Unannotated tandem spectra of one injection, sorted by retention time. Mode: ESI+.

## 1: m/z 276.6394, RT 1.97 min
Very strong [>50%]: m/z 110.0955,120.0798,191.0849,192.0939,220.0879
Strong [15-50%]: m/z 105.0691,160.0798,199.0586,202.0783,203.0851

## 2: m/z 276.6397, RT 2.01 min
Very strong [>50%]: m/z 192.0925,220.0887
Strong [15-50%]: m/z 104.0519,105.0685,110.0949,120.0793,129.1015,191.0858,199.0585,274.1169

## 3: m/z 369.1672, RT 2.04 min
Very strong [>50%]: m/z 130.0637
Strong [15-50%]: m/z 110.0713,121.0267,129.1008,144.0815,153.0659,155.0819,188.0709,230.1400,365.1070

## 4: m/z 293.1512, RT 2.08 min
Very strong [>50%]: m/z 126.1009,136.0746,206.1276,219.1160
Strong [15-50%]: m/z 104.0512,105.0721,110.0692,144.1132,230.1385,242.1239

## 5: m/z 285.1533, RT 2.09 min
Very strong [>50%]: m/z 120.0796
Strong [15-50%]: m/z 126.1010,198.1300
Medium [4-15%]: m/z 103.0533,104.0510,109.0744,118.0642,144.1123,192.0910,234.1259

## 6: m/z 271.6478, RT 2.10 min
Very strong [>50%]: m/z 120.0796,126.1015,189.1347,199.1187
Strong [15-50%]: m/z 105.0690,109.0753,122.0945,129.1015,138.0646,144.1116

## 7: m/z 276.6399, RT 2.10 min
Very strong [>50%]: m/z 220.0876
Strong [15-50%]: m/z 110.0951,120.0802,134.0258,192.0934,197.1279,199.0584,205.1011,206.1528,229.1340

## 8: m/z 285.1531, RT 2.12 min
Very strong [>50%]: m/z 120.0799,198.1292,211.1191,234.1254
Strong [15-50%]: m/z 104.0518,126.1006,165.1016,175.1265,255.1365,277.1414

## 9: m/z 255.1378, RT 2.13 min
Very strong [>50%]: m/z 95.0484,120.0792,121.0273,134.9556
Strong [15-50%]: m/z 97.0277,106.0649,139.0383,189.1358,191.0844,199.1197

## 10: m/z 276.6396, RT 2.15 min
Very strong [>50%]: m/z 220.0884
Strong [15-50%]: m/z 120.0796,129.1021,156.0748,192.0929,197.1292,199.0573,205.1008,229.1330
Medium [4-15%]: m/z 174.0876

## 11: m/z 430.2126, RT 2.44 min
Very strong [>50%]: m/z 97.0271,112.0751,127.0380,281.1523,322.6612,340.6736
Strong [15-50%]: m/z 120.0797,126.1019,238.1364,336.2043

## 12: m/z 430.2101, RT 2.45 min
Very strong [>50%]: m/z 97.0272,112.0748,120.0795,127.0376,216.1238,238.1366,281.1520,322.6614,340.6726
Strong [15-50%]: m/z 145.0487

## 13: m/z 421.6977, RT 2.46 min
Very strong [>50%]: m/z 149.0229
Strong [15-50%]: m/z 104.0521,140.0812,212.1264,217.0131,258.1353,276.0909,418.2492
Medium [4-15%]: m/z 134.0267,211.1455

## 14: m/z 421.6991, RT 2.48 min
Very strong [>50%]: m/z 149.0230,418.2482
Strong [15-50%]: m/z 150.0255,163.0594,230.1378,304.1625,305.1660,317.7097
Medium [4-15%]: m/z 276.1417,318.2101

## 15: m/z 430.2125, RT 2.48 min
Very strong [>50%]: m/z 340.6721,421.6987
Strong [15-50%]: m/z 127.0377,145.0488,281.1525,309.6718,322.6618,341.1732,422.2002,422.7033

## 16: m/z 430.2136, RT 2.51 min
Very strong [>50%]: m/z 340.6722,421.6984
Strong [15-50%]: m/z 127.0383,281.1520,309.6714,322.6615,341.1731,422.2001,422.7042
Medium [4-15%]: m/z 145.0492

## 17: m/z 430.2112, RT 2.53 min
Very strong [>50%]: m/z 340.6720,421.6986
Strong [15-50%]: m/z 127.0379,145.0491,281.1517,309.6709,322.6614,341.1736,422.2003,422.7046

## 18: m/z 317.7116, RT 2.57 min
Very strong [>50%]: m/z 110.0698
Strong [15-50%]: m/z 126.1025,129.1013,291.1569
Medium [4-15%]: m/z 127.0865,169.1095,190.1317,231.1243,240.1383,254.1782

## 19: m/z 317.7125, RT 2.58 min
Very strong [>50%]: m/z 110.0702
Strong [15-50%]: m/z 126.1014,129.1011,169.1078,254.1789,291.1566
Medium [4-15%]: m/z 109.0747,190.1322,199.1190,231.1237

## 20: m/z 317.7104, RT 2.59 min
Very strong [>50%]: m/z 110.0700
Strong [15-50%]: m/z 126.1013,129.1019,190.1330,291.1554
Medium [4-15%]: m/z 123.0538,169.1086,254.1819,303.7135,317.7135

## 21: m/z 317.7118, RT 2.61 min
Very strong [>50%]: m/z 110.0701
Strong [15-50%]: m/z 126.1021,129.1012,291.1580
Medium [4-15%]: m/z 109.0741,169.1087,199.1189,231.1233,254.1802,303.7146

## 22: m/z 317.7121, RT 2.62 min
Very strong [>50%]: m/z 110.0700
Strong [15-50%]: m/z 126.1007,129.1018,291.1563
Medium [4-15%]: m/z 111.0734,169.1081,190.1314,199.1186,231.1243,254.1793

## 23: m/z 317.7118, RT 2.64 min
Very strong [>50%]: m/z 110.0703
Strong [15-50%]: m/z 126.1017,129.1012,169.1082,291.1566
Medium [4-15%]: m/z 127.0868,155.0934,199.1190,231.1250,254.1798

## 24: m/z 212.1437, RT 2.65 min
Very strong [>50%]: m/z 110.0702
Strong [15-50%]: m/z 98.0589,126.1013,144.0801,154.0723
Medium [4-15%]: m/z 95.0598,111.0733,114.0892,138.1264,183.1494

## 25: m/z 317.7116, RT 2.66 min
Very strong [>50%]: m/z 317.7113
Strong [15-50%]: m/z 110.0700,129.1012,254.1790,291.1567,303.7136
Medium [4-15%]: m/z 126.1021,190.1316,268.1765,304.2158

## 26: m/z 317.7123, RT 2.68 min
Very strong [>50%]: m/z 317.7112
Strong [15-50%]: m/z 110.0703,126.1020,129.1013,254.1798,268.1774,291.1560,303.7137
Medium [4-15%]: m/z 190.1325,295.2012

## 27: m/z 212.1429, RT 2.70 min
Very strong [>50%]: m/z 110.0701
Strong [15-50%]: m/z 144.0799
Medium [4-15%]: m/z 95.0591,98.0598,111.0723,126.1018,129.1013,138.1264,154.0737,176.1180

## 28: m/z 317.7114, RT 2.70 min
Very strong [>50%]: m/z 317.7108
Strong [15-50%]: m/z 110.0704,129.1012,254.1790,291.1559,303.7141
Medium [4-15%]: m/z 126.1015,169.1076,190.1316,268.1787

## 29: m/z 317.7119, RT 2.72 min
Very strong [>50%]: m/z 317.7114
Strong [15-50%]: m/z 110.0701,126.1020,129.1015,291.1570,303.7137
Medium [4-15%]: m/z 254.1788,268.1773,295.1998,304.2162

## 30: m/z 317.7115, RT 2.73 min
Very strong [>50%]: m/z 317.7112
Strong [15-50%]: m/z 110.0702,129.1016,254.1797,291.1568,303.7136
Medium [4-15%]: m/z 126.1020,190.1325,268.1773,304.2156

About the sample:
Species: Photorhabdus or Xenorhabdus
Acquired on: impact
Preparation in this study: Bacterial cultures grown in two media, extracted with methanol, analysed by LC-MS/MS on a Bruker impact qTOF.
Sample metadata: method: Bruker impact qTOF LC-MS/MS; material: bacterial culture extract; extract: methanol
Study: PhotoXeno Thai screen
Keywords: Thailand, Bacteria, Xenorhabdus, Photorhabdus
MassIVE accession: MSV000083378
